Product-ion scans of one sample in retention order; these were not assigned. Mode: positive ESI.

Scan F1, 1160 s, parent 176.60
65.0374	10
67.0283	19
75.0255	5
77.0376	8
81.0439	3
82.0515	100
83.0550	10
83.0588	6
85.0399	3
91.0519	16
91.0546	25
97.0370	5
97.0411	7
97.0439	4
99.0551	3
105.0709	3
123.0794	6
124.0845	13
124.0893	18
149.0183	6
149.0218	8
149.0252	7

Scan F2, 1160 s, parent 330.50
75.0267	100
76.0283	7
77.0215	3
77.0290	3
117.0720	24
118.0753	3
242.2298	7
286.2182	24
287.2285	6
326.3758	3
328.2617	9

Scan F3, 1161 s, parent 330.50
75.0242	100
76.0281	8
77.0226	4
117.0596	8
117.0703	24
242.2211	4
242.2386	6
286.1992	5
286.2183	27
287.2143	6
287.2286	8
326.3658	4
328.2695	9

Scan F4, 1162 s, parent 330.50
75.0255	100
76.0282	10
77.0240	4
77.0376	4
117.0704	20
118.0767	4
242.2252	10
286.2227	29
287.2139	8
287.2259	11
288.2164	3
326.3883	4
328.2589	9
328.2716	10

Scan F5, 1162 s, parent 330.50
75.0242	100
76.0269	9
77.0227	5
117.0733	19
117.0825	4
242.2253	5
242.2340	8
286.2228	26
287.2235	7
327.0819	5
328.2615	8
328.2768	11

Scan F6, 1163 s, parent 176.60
65.0372	11
67.0281	17
75.0253	5
77.0374	9
79.0535	5
81.0437	6
82.0512	100
83.0521	6
83.0547	8
83.0586	7
83.0611	3
91.0529	22
91.0570	18
97.0381	6
97.0409	7
105.0677	4
119.0519	4
123.0807	5
124.0859	21
149.0216	12
149.0250	11
149.0302	6

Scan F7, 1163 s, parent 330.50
71.0821	1
75.0253	100
76.0255	10
77.0200	2
77.0238	3
83.0830	2
85.1008	1
87.0454	2
117.0717	18
118.0352	1
118.0674	1
118.0735	3
242.2254	4
286.2230	19
287.2238	4
288.2215	3
326.3784	3
328.2592	7
328.2694	6

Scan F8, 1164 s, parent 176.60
65.0376	9
67.0285	19
67.0319	12
67.0527	3
75.0244	4
75.0269	5
77.0378	9
82.0529	100
83.0551	11
83.0590	7
85.0387	4
91.0534	19
97.0371	8
97.0413	9
119.0461	4
119.0492	3
123.0796	5
123.0827	4
124.0847	22
149.0203	11
149.0237	13
149.0289	6

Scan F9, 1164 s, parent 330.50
69.0693	3
74.0417	3
74.0466	3
75.0257	100
76.0272	10
77.0192	3
87.0418	3
89.0603	2
117.0630	3
117.0752	17
242.2279	9
243.2322	3
286.1851	2
286.2162	41
287.2193	14
288.2146	3
324.3281	4
326.3711	4
326.3864	4
328.2672	15

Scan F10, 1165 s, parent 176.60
65.0377	8
65.0399	7
67.0274	17
67.0297	15
77.0379	7
77.0403	7
79.0540	4
81.0442	5
82.0530	100
83.0539	6
83.0565	7
83.0603	7
91.0521	19
91.0548	18
91.0615	4
97.0386	6
97.0428	5
123.0765	4
124.0863	16
124.0895	15
149.0203	8
149.0237	10

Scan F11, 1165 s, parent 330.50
71.0861	2
75.0257	100
76.0248	7
77.0230	6
81.0683	2
87.0419	2
98.9852	3
117.0737	16
118.0725	4
185.1232	2
242.2300	10
282.3229	3
286.2184	39
287.2144	8
287.2287	11
288.2120	2
326.3734	4
328.2644	10

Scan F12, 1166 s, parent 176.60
65.0375	11
65.0398	9
67.0284	18
69.0423	7
69.0446	8
75.0231	12
75.0256	12
77.0377	14
82.0515	100
83.0563	9
85.0361	6
85.0387	6
91.0506	19
91.0533	30
91.0573	19
119.0476	7
119.0506	8
124.0877	20
124.0909	11
149.0201	17
149.0236	22
149.0322	7

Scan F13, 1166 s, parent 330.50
69.0704	2
74.0380	1
75.0256	100
76.0271	9
77.0204	5
87.0417	2
88.0580	2
89.0588	2
117.0720	15
118.0723	1
133.0851	1
242.2343	8
243.2364	2
286.2183	23
286.2397	3
287.2166	5
288.2239	2
326.3733	2
328.2668	6

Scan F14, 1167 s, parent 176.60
65.0377	8
65.0399	9
67.0297	23
77.0391	8
77.0428	5
79.0528	3
81.0442	4
82.0530	100
83.0527	5
83.0552	7
83.0591	8
83.0629	3
85.0389	3
91.0548	16
97.0386	7
97.0442	3
123.0798	4
124.0849	15
124.0880	16
124.0927	6
149.0222	7
149.0291	6

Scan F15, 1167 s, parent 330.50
71.0826	2
74.0418	3
75.0258	100
76.0248	9
77.0218	3
87.0433	2
88.0569	2
89.0564	1
89.0630	1
117.0753	11
118.0695	2
242.2348	6
243.2413	1
286.2236	18
287.2196	5
288.2125	2
326.3689	1
328.2573	6
328.2701	9

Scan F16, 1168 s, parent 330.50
69.0679	4
75.0254	100
76.0220	7
76.0245	7
76.0294	7
77.0190	6
77.0214	6
117.0718	32
117.0794	7
242.2272	10
242.2316	7
286.2033	10
286.2177	30
286.2296	14
287.2136	4
287.2184	6
287.2256	6
288.2137	6
326.3803	4
328.2636	7
328.2713	9
328.2764	9

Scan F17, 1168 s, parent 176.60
65.0397	10
67.0283	24
67.0526	3
75.0267	4
77.0376	8
79.0525	5
81.0452	5
82.0514	100
83.0562	9
85.0385	4
91.0531	20
92.0573	2
97.0369	5
99.0551	3
105.0708	3
119.0474	5
121.0286	2
123.0793	4
124.0876	23
125.0779	2
125.0873	3
149.0234	9

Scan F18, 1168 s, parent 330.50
75.0255	100
76.0233	6
77.0203	5
89.0574	3
117.0704	25
118.0706	3
133.0833	2
139.1121	2
242.2296	6
286.2179	28
287.2210	6
326.3780	3
328.2664	11

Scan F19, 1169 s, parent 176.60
65.0373	8
65.0396	8
67.0282	18
67.0351	3
75.0241	4
77.0350	6
77.0375	8
77.0412	5
82.0513	100
83.0535	8
83.0600	4
91.0531	21
91.0557	19
97.0382	7
97.0410	6
99.0550	3
123.0761	5
123.0808	3
124.0860	18
149.0182	7
149.0234	10
149.0285	6

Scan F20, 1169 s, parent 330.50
69.0667	3
75.0254	100
76.0207	5
77.0214	3
87.0428	3
117.0733	32
118.0721	5
242.2276	5
286.2182	21
287.2094	4
287.2189	5
288.2166	3
326.3708	3
327.3832	4
328.2617	11

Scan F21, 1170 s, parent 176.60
65.0365	12
67.0273	22
67.0308	18
69.0459	6
75.0233	7
75.0257	10
77.0378	9
77.0403	9
82.0530	100
83.0539	7
83.0564	10
85.0388	12
85.0414	10
91.0548	29
105.0711	5
119.0462	5
123.0781	8
124.0864	32
124.0895	30
149.0187	13
149.0221	20
149.0273	15

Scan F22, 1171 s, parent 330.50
75.0243	100
76.0283	11
77.0228	7
117.0674	11
117.0720	14
117.0781	12
242.2299	7
286.2159	26
287.2094	6
326.3733	6
328.2489	7
328.2719	11
328.2821	12

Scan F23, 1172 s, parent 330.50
75.0257	100
76.0248	7
77.0205	6
81.0696	2
87.0459	2
117.0708	28
117.0830	7
118.0817	2
121.1051	3
242.2282	6
243.2391	2
286.2213	21
287.2148	5
287.2244	7
328.2650	8
328.2803	8

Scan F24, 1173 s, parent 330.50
75.0256	100
76.0283	7
77.0253	3
117.0721	24
242.2190	3
242.2278	5
243.2298	2
286.2183	27
287.2191	9
288.2216	4
326.3708	3
326.3912	2
328.2491	2
328.2669	12

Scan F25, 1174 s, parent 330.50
74.0441	1
75.0256	100
76.0259	5
77.0216	3
87.0444	1
89.0602	1
117.0720	29
118.0401	1
118.0738	3
119.0676	1
242.2254	3
243.2407	1
286.1895	2
286.2206	18
287.2189	6
288.2238	2
326.3808	1
328.2667	9
328.2897	2

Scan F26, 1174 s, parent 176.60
65.0400	8
67.0286	17
75.0258	3
77.0354	5
77.0391	7
77.0441	4
82.0518	100
83.0514	5
83.0539	10
83.0565	8
83.0591	4
83.0617	3
85.0389	4
91.0548	23
97.0386	9
99.0540	4
105.0697	3
123.0766	4
123.0797	5
124.0864	16
149.0169	3
149.0255	8

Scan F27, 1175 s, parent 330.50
69.0694	3
75.0258	100
76.0261	8
77.0218	3
83.0848	3
117.0753	20
242.2302	6
286.2114	21
286.2233	34
287.2121	5
287.2241	6
328.2748	9

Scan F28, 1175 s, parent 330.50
69.0670	2
75.0257	100
76.0272	9
77.0205	3
88.0568	3
117.0737	22
118.0725	2
242.2369	7
286.2211	25
287.2219	5
326.3764	3
328.2648	10

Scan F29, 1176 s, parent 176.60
65.0376	7
67.0239	4
67.0274	17
67.0320	7
75.0245	3
77.0378	8
77.0428	3
79.0527	3
81.0441	4
82.0517	100
83.0513	6
83.0552	8
83.0616	3
91.0534	18
97.0358	3
97.0386	6
119.0508	3
123.0797	3
124.0864	18
125.0861	4
149.0204	9
149.0238	12

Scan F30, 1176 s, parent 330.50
75.0257	100
76.0260	6
87.0432	3
117.0722	21
242.2324	6
286.1948	7
286.2186	31
287.2194	7
311.2061	3
326.3712	3
328.2570	9
328.2698	11

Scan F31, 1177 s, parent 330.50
75.0258	100
76.0236	4
77.0218	5
88.0582	2
89.0564	2
98.9866	3
117.0737	22
118.0725	2
242.2343	5
243.2254	2
286.2182	20
287.2213	6
288.2142	2
326.3782	3
328.2641	7

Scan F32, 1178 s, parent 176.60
65.0375	10
67.0284	16
67.0307	15
67.0342	5
75.0244	5
77.0365	8
81.0440	4
82.0516	100
83.0563	10
85.0387	6
91.0533	25
97.0357	5
97.0384	6
97.0426	5
105.0695	3
119.0461	3
123.0764	4
123.0811	5
124.0878	19
149.0168	5
149.0202	10
149.0254	9

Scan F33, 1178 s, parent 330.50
75.0256	100
76.0246	7
77.0241	3
117.0751	25
118.0723	3
242.2191	4
242.2322	5
286.2184	27
287.2144	7
287.2240	9
287.2407	4
326.3735	4
328.2568	7
328.2671	14

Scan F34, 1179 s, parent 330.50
71.0861	3
75.0257	100
76.0285	6
76.0346	1
77.0217	6
87.0432	2
89.0590	2
101.0631	1
117.0722	25
118.0725	3
118.0801	3
119.0662	1
242.2280	3
243.2301	2
265.2525	1
286.2210	20
287.2218	6
287.2385	2
288.2147	2
326.3839	2
328.2673	8

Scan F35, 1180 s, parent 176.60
65.0376	12
67.0285	23
75.0245	7
75.0269	6
77.0366	9
77.0403	7
82.0517	100
83.0539	8
83.0564	9
85.0362	5
85.0388	5
91.0521	27
91.0547	26
97.0385	5
97.0427	5
119.0446	5
119.0508	5
123.0796	7
124.0847	15
124.0879	18
149.0168	7
149.0220	17

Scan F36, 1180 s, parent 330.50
75.0245	100
76.0297	7
76.0358	2
77.0230	4
87.0458	2
89.0563	2
117.0630	3
117.0706	25
118.0724	3
119.0708	2
242.2235	5
242.2345	6
286.2232	22
287.2192	9
288.2241	2
311.2084	2
324.3229	2
326.3761	2
328.2645	9

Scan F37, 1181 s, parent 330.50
74.0452	3
75.0243	100
76.0270	7
77.0203	7
98.9850	3
117.0720	23
118.0769	3
242.2301	8
286.2138	32
287.2169	8
326.3686	3
326.3915	3
327.0825	2
328.2647	13

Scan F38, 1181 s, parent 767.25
117.0919	14
223.0626	15
281.0518	45
297.0894	14
341.0186	25
355.0673	100
356.0647	43
356.0780	29
357.0742	21
371.0959	57
372.1020	23
373.0985	24
429.0823	42
429.0969	27
430.0938	14
431.0861	14
445.1212	37
446.1276	18
447.1173	14

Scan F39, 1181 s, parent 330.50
69.0705	1
71.0861	2
74.0405	1
75.0257	100
75.0318	13
76.0284	7
77.0217	5
87.0432	2
88.0594	2
117.0722	12
117.0813	3
118.0755	2
242.2237	4
242.2303	4
243.2346	2
286.2187	21
286.2497	1
287.2147	6
288.2315	2
326.3738	2
326.3840	2
328.2674	6

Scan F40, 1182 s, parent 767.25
223.0586	16
281.0520	46
328.2750	15
341.0161	26
343.0091	14
355.0728	100
356.0649	36
357.0663	19
371.0961	72
372.0940	28
372.1076	24
373.0987	16
429.0912	40
429.1116	18
430.0852	18
445.1035	22
445.1273	32
446.1218	15

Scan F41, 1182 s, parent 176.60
65.0386	10
67.0284	22
67.0307	16
77.0377	10
77.0402	11
81.0427	5
82.0515	100
83.0499	4
83.0524	6
83.0576	11
91.0519	17
91.0559	21
97.0384	6
97.0411	8
105.0680	4
124.0845	22
124.0877	22
124.0940	6
124.0971	4
125.0890	5
149.0218	12
149.0269	12

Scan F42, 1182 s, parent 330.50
75.0256	100
76.0221	7
76.0283	4
77.0203	5
98.9850	4
117.0720	29
118.0768	5
242.2231	5
242.2363	6
286.2204	36
287.2236	11
288.2213	4
326.3781	6
328.2717	10

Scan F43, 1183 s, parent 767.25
223.0602	16
281.0489	33
336.0532	16
338.0446	20
338.0575	20
340.0444	19
341.0101	20
341.0231	23
343.0135	18
345.0017	15
355.0719	100
356.0720	44
357.0628	22
371.0979	74
372.1094	26
373.0868	18
429.0754	28
429.0871	39
430.0870	15
445.1201	34
446.1266	17

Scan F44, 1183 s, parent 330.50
75.0269	100
76.0272	6
98.9851	3
117.0721	19
118.0708	3
118.0785	3
242.2321	4
286.2206	19
287.2261	6
288.2095	4
328.2693	10

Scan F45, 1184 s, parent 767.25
223.0624	11
281.0491	27
297.0793	14
336.0534	16
338.0499	24
341.0181	25
343.0137	15
345.0020	17
355.0695	100
356.0722	32
357.0764	23
371.1008	61
372.1069	26
373.0925	15
373.1061	14
429.0844	28
445.1263	33
446.0493	12
446.1238	11

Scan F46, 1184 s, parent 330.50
69.0692	3
75.0255	100
76.0258	6
77.0215	6
83.0871	2
85.1023	2
88.0592	2
89.0641	2
117.0719	24
117.0811	8
118.0752	4
242.2319	10
243.2274	2
286.1966	6
286.2252	28
287.2164	6
288.2213	3
311.1980	2
326.3782	3
328.2615	12

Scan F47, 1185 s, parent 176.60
65.0376	12
67.0273	18
67.0388	4
75.0232	4
75.0269	4
77.0365	9
77.0390	10
77.0427	5
81.0453	5
81.0479	5
82.0516	100
83.0551	10
83.0577	8
91.0533	25
91.0574	13
97.0385	8
123.0780	6
123.0811	5
124.0800	8
124.0878	21
125.0892	4
149.0220	12

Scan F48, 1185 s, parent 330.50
75.0256	100
76.0284	6
77.0204	5
88.0581	4
117.0721	16
118.0754	6
242.2322	7
286.2232	28
287.2144	6
328.2696	8

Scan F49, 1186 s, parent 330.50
71.0839	1
74.0395	2
75.0259	100
76.0274	6
77.0232	4
87.0460	1
89.0605	2
117.0724	23
118.0742	4
119.0695	2
242.2281	3
286.2234	17
287.2266	6
288.2195	2
326.3763	2
328.2698	8

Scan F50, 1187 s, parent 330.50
75.0267	100
76.0245	7
77.0215	6
117.0750	21
118.0691	3
186.2319	3
242.2254	9
243.2296	3
286.2181	35
287.2236	9
288.2213	4
326.3782	5
328.2590	8
328.2718	12

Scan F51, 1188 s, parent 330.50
75.0255	100
76.0245	7
77.0202	4
117.0718	21
117.0810	7
242.2316	6
243.2315	2
286.2152	23
287.2231	5
288.2185	2
326.3802	3
328.2661	8

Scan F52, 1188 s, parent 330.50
71.0823	3
75.0267	100
76.0282	11
77.0190	3
77.0240	5
81.0693	3
117.0750	23
242.2231	8
286.2180	34
287.2140	7
287.2235	6
326.3756	5
328.2640	15

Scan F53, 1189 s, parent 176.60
65.0375	7
65.0398	7
67.0296	17
75.0268	3
77.0365	6
77.0402	6
81.0466	3
82.0528	100
83.0512	4
83.0550	9
83.0576	7
83.0615	3
91.0493	6
91.0533	21
97.0384	7
97.0454	3
99.0552	3
123.0764	3
123.0795	5
124.0862	19
149.0219	8
149.0253	8

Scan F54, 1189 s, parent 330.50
75.0256	100
76.0271	9
77.0204	3
87.0470	2
89.0602	2
101.0630	2
117.0736	25
117.0812	5
118.0309	2
118.0739	3
119.0661	2
133.0884	2
242.2278	5
243.2321	2
286.2208	23
287.2167	4
287.2287	6
288.2097	2
326.3760	3
328.2619	9

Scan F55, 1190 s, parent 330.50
69.0715	2
75.0255	100
76.0257	11
77.0215	4
77.0302	3
88.0566	2
89.0587	2
98.9849	2
117.0719	21
242.2299	6
286.2136	23
287.2215	4
328.2644	11

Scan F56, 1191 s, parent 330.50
75.0257	100
76.0272	7
76.0308	4
76.0358	2
77.0192	2
77.0217	2
117.0660	3
117.0721	13
242.2235	3
242.2301	3
242.2388	3
243.2366	2
286.2208	17
286.2256	13
287.2120	3
287.2216	3
287.2264	3
287.2336	2
288.2217	3
328.2517	2
328.2645	5
328.2747	4

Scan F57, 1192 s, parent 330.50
69.0681	2
71.0836	1
74.0441	1
75.0256	100
76.0271	8
77.0229	3
88.0567	2
117.0736	12
118.0739	2
242.2256	4
243.2277	2
286.2232	17
287.2168	5
288.2073	1
288.2408	1
326.3709	1
327.3783	1
328.2619	6

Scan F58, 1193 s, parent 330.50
75.0243	100
75.0329	14
76.0246	10
76.0308	5
77.0241	6
117.0751	25
133.0851	4
242.2256	5
286.2207	28
287.2167	7
328.2669	12

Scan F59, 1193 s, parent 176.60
65.0375	9
65.0397	8
67.0284	19
67.0307	14
75.0243	4
77.0364	8
77.0389	6
82.0528	100
83.0550	9
83.0588	7
83.0614	6
91.0532	21
91.0559	23
97.0384	7
97.0411	5
123.0779	4
123.0810	4
124.0861	19
124.0924	8
149.0166	4
149.0201	9
149.0304	5

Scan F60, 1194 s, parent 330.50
74.0404	2
75.0255	100
76.0246	7
77.0216	5
85.0972	1
87.0470	1
98.9864	1
117.0735	24
118.0738	4
185.1133	1
185.1248	1
242.2298	5
243.2341	1
286.2182	28
287.2213	7
288.2166	2
326.3808	2
328.2693	9

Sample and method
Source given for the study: Water
Method: in-house method, reversed-phase LC-HRMS
Material: drinking water passive sampler extract
